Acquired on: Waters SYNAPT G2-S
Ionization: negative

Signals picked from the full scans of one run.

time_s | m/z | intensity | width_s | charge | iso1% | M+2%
787 | 810.665 | 1.0e3 | 53 | - | - | -
787 | 794.692 | 9.2e2 | 113 | - | - | -
787 | 784.657 | 6.1e2 | 40 | - | - | -
787 | 676.693 | 5.1e2 | 57 | - | - | -
787 | 829.680 | 4.2e2 | 37 | - | - | -
787 | 669.762 | 3.5e2 | 37 | - | - | -
787 | 800.704 | 2.9e2 | 130 | - | - | -
787 | 685.725 | 2.4e2 | 57 | - | - | -
787 | 410.856 | 2.0e2 | 24 | - | - | -
791 | 586.790 | 1.2e3 | 177 | - | - | -
791 | 670.748 | 1.2e3 | 138 | - | - | -
791 | 570.816 | 1.1e3 | 28 | - | - | -
791 | 642.748 | 9.5e2 | 65 | - | - | -
791 | 712.728 | 5.4e2 | 48 | - | - | -
791 | 838.709 | 4.4e2 | 20 | - | - | -
791 | 835.694 | 3.4e2 | 45 | - | - | -
791 | 843.692 | 2.5e2 | 32 | - | - | -
796 | 778.719 | 1.1e3 | 20 | 1 | 27 | 73
796 | 846.702 | 1.1e3 | 24 | 1 | 49 | 77
796 | 774.773 | 1.0e3 | 15 | - | - | -
796 | 710.731 | 1.0e3 | 40 | - | - | -
796 | 830.728 | 9.9e2 | 15 | - | - | -
796 | 626.774 | 9.8e2 | 20 | - | - | -
796 | 558.789 | 7.7e2 | 32 | - | - | -
796 | 470.884 | 5.8e2 | 20 | - | - | -
796 | 696.757 | 5.4e2 | 24 | - | - | -
796 | 628.772 | 4.5e2 | 40 | - | - | -
796 | 392.869 | 3.9e2 | 57 | - | - | -
796 | 476.829 | 3.7e2 | 68 | - | - | -
799 | 306.914 | 1.5e3 | 17 | - | - | -
799 | 762.742 | 1.1e3 | 15 | - | - | -
799 | 622.830 | 1.0e3 | 20 | - | - | -
799 | 542.816 | 1.0e3 | 15 | - | - | -
799 | 474.831 | 8.3e2 | 68 | - | - | -
799 | 690.815 | 7.8e2 | 15 | - | - | -
799 | 694.760 | 7.0e2 | 20 | - | - | -
799 | 390.872 | 6.0e2 | 24 | - | - | -
799 | 764.745 | 5.6e2 | 15 | - | - | -
799 | 157.010 | 5.3e2 | 64 | - | - | -
799 | 832.727 | 5.0e2 | 15 | - | - | -
799 | 328.896 | 4.3e2 | 33 | - | - | -
799 | 180.921 | 3.5e2 | 62 | - | - | -
803 | 379.149 | 1.5e3 | 25 | 1 | 15 | -
803 | 129.975 | 9.4e2 | 28 | - | - | -
803 | 339.193 | 5.4e2 | 44 | - | - | -
803 | 326.897 | 4.4e2 | 32 | - | - | -
807 | 157.930 | 1.4e3 | 24 | - | - | -
807 | 192.927 | 1.0e3 | 17 | - | - | -
807 | 143.951 | 6.8e2 | 16 | - | - | -
807 | 129.935 | 6.4e2 | 33 | - | - | -
807 | 141.935 | 6.2e2 | 13 | - | - | -
807 | 114.989 | 3.6e2 | 48 | - | - | -
811 | 280.617 | 1.3e3 | 16 | - | - | -
811 | 114.934 | 7.3e2 | 32 | - | - | -
811 | 120.937 | 3.0e2 | 36 | - | - | -
811 | 118.965 | 2.3e2 | 36 | - | - | -
811 | 505.796 | 2.0e2 | 28 | - | - | -
816 | 143.934 | 1.3e3 | 36 | - | - | -
816 | 224.059 | 1.2e3 | 16 | - | - | -
816 | 215.866 | 1.2e3 | 16 | - | - | -
816 | 149.993 | 1.1e3 | 16 | - | - | -
816 | 185.882 | 1.1e3 | 20 | - | - | -
816 | 229.871 | 1.0e3 | 23 | - | - | -
816 | 184.875 | 9.9e2 | 16 | - | - | -
816 | 168.988 | 7.9e2 | 16 | - | - | -
816 | 342.819 | 7.4e2 | 25 | - | - | -
816 | 233.927 | 7.0e2 | 44 | - | - | -
816 | 238.074 | 5.3e2 | 16 | - | - | -
816 | 180.898 | 5.3e2 | 16 | - | - | -
816 | 187.878 | 5.1e2 | 20 | - | - | -
816 | 378.773 | 3.7e2 | 23 | - | - | -
816 | 227.891 | 3.4e2 | 16 | - | - | -
816 | 258.912 | 2.8e2 | 52 | - | - | -
816 | 412.802 | 2.2e2 | 25 | - | - | -
816 | 199.940 | 1.6e2 | 44 | - | - | -
819 | 146.936 | 1.6e3 | 41 | - | - | -
819 | 307.850 | 1.3e3 | 31 | 1 | 15 | -
819 | 149.907 | 1.3e3 | 40 | - | - | -
819 | 294.825 | 1.1e3 | 33 | - | - | -
819 | 240.902 | 1.1e3 | 72 | - | - | -
819 | 194.903 | 1.0e3 | 69 | - | - | -
819 | 350.852 | 1.0e3 | 28 | - | - | -
819 | 102.948 | 9.6e2 | 31 | - | - | -
819 | 218.865 | 9.5e2 | 28 | - | - | -
819 | 117.935 | 7.6e2 | 56 | - | - | -
819 | 191.933 | 7.4e2 | 20 | - | - | -
819 | 482.801 | 7.4e2 | 25 | - | - | -
819 | 137.898 | 7.0e2 | 23 | - | - | -
819 | 410.804 | 6.8e2 | 16 | - | - | -
819 | 150.914 | 6.5e2 | 51 | - | - | -
819 | 323.850 | 6.5e2 | 44 | - | - | -
819 | 260.858 | 6.2e2 | 16 | - | - | -
819 | 246.071 | 5.7e2 | 25 | - | - | -
819 | 241.897 | 5.6e2 | 48 | - | - | -
819 | 346.794 | 4.8e2 | 25 | - | - | -
819 | 196.911 | 4.7e2 | 28 | - | - | -
819 | 152.922 | 4.6e2 | 28 | - | - | -
819 | 162.932 | 4.3e2 | 31 | - | - | -
819 | 407.807 | 4.2e2 | 23 | - | - | -
819 | 174.877 | 3.7e2 | 20 | - | - | -
819 | 500.775 | 3.6e2 | 20 | - | - | -
819 | 272.878 | 3.4e2 | 71 | - | - | -
819 | 340.828 | 3.3e2 | 23 | - | - | -
819 | 221.874 | 3.1e2 | 36 | - | - | -
819 | 250.836 | 2.2e2 | 48 | - | - | -
824 | 488.817 | 1.1e3 | 44 | 1 | 24 | -
824 | 263.862 | 8.6e2 | 25 | - | - | -
824 | 163.940 | 7.0e2 | 60 | - | - | -
824 | 395.774 | 5.6e2 | 28 | - | - | -
824 | 463.758 | 5.4e2 | 20 | - | - | -
824 | 354.828 | 4.7e2 | 31 | - | - | -
824 | 618.768 | 4.2e2 | 31 | - | - | -
824 | 388.794 | 4.1e2 | 44 | - | - | -
824 | 346.834 | 3.7e2 | 28 | - | - | -
824 | 508.758 | 3.5e2 | 31 | - | - | -
824 | 443.821 | 3.4e2 | 39 | - | - | -
824 | 188.932 | 3.0e2 | 16 | - | - | -
824 | 486.778 | 2.7e2 | 20 | - | - | -
824 | 576.744 | 2.2e2 | 51 | - | - | -
824 | 542.768 | 2.0e2 | 52 | - | - | -
827 | 492.795 | 8.1e2 | 39 | 1 | 28 | -
827 | 278.849 | 7.5e2 | 31 | - | - | -
827 | 418.837 | 6.8e2 | 31 | - | - | -
827 | 166.909 | 4.7e2 | 23 | - | - | -
827 | 618.776 | 4.2e2 | 36 | - | - | -
827 | 394.883 | 3.9e2 | 36 | - | - | -
827 | 422.811 | 3.4e2 | 36 | - | - | -
827 | 392.773 | 3.3e2 | 43 | - | - | -
827 | 433.864 | 3.1e2 | 44 | - | - | -
827 | 190.871 | 3.0e2 | 24 | - | - | -
827 | 339.820 | 2.6e2 | 31 | - | - | -
827 | 387.825 | 2.3e2 | 33 | - | - | -
827 | 369.852 | 2.3e2 | 44 | - | - | -
827 | 434.799 | 2.0e2 | 20 | - | - | -
827 | 686.758 | 1.7e2 | 31 | - | - | -
831 | 307.886 | 4.0e2 | 43 | - | - | -
831 | 414.781 | 2.7e2 | 39 | - | - | -
831 | 186.875 | 2.1e2 | 28 | - | - | -
831 | 498.775 | 1.9e2 | 36 | - | - | -
831 | 631.699 | 1.5e2 | 28 | - | - | -
831 | 422.836 | 1.3e2 | 20 | - | - | -
835 | 167.917 | 8.6e2 | 41 | - | - | -
835 | 161.924 | 7.2e2 | 52 | - | - | -
835 | 556.803 | 6.0e2 | 28 | - | - | -
835 | 359.864 | 4.2e2 | 48 | - | - | -
835 | 391.835 | 4.2e2 | 36 | - | - | -
835 | 495.729 | 3.8e2 | 31 | - | - | -
835 | 673.725 | 2.9e2 | 33 | - | - | -
835 | 287.885 | 2.2e2 | 56 | - | - | -
835 | 410.777 | 1.9e2 | 39 | - | - | -
835 | 563.714 | 1.5e2 | 15 | - | - | -
839 | 237.905 | 5.5e2 | 56 | - | - | -
839 | 427.848 | 4.9e2 | 64 | - | - | -
839 | 241.902 | 3.7e2 | 16 | - | - | -
839 | 595.684 | 2.8e2 | 44 | - | - | -
839 | 478.762 | 2.5e2 | 47 | - | - | -
839 | 491.793 | 2.3e2 | 52 | - | - | -
839 | 476.826 | 2.2e2 | 39 | - | - | -
839 | 496.771 | 2.0e2 | 59 | - | - | -
839 | 414.754 | 1.9e2 | 31 | - | - | -
839 | 507.763 | 1.7e2 | 36 | - | - | -
843 | 407.842 | 7.1e2 | 64 | - | - | -
843 | 574.744 | 3.6e2 | 56 | 1 | 51 | -
843 | 481.807 | 2.4e2 | 44 | - | - | -
843 | 241.889 | 2.1e2 | 16 | - | - | -
847 | 244.877 | 3.2e2 | 39 | - | - | -
847 | 273.859 | 2.8e2 | 44 | - | - | -
847 | 565.793 | 2.2e2 | 32 | - | - | -
847 | 153.919 | 2.0e2 | 20 | - | - | -
847 | 399.843 | 1.6e2 | 36 | - | - | -
852 | 244.880 | 3.1e2 | 28 | - | - | -
852 | 564.757 | 1.4e2 | 20 | - | - | -
855 | 331.854 | 3.1e2 | 39 | - | - | -
855 | 148.899 | 2.6e2 | 59 | - | - | -
855 | 164.894 | 1.9e2 | 62 | - | - | -
855 | 611.800 | 1.4e2 | 44 | - | - | -
855 | 319.871 | 1.4e2 | 36 | - | - | -
858 | 582.763 | 2.9e2 | 41 | - | - | -
858 | 556.799 | 2.2e2 | 28 | - | - | -
863 | 241.906 | 2.6e2 | 24 | - | - | -
863 | 627.765 | 1.9e2 | 47 | - | - | -
863 | 349.843 | 1.5e2 | 31 | - | - | -
867 | 273.886 | 3.0e2 | 67 | - | - | -
867 | 146.897 | 1.8e2 | 52 | - | - | -
867 | 137.898 | 1.4e2 | 23 | - | - | -
871 | 412.969 | 1.8e2 | 47 | - | - | -
871 | 549.800 | 8.9e1 | 23 | - | - | -
879 | 274.880 | 2.1e2 | 43 | - | - | -
879 | 369.853 | 1.8e2 | 16 | - | - | -
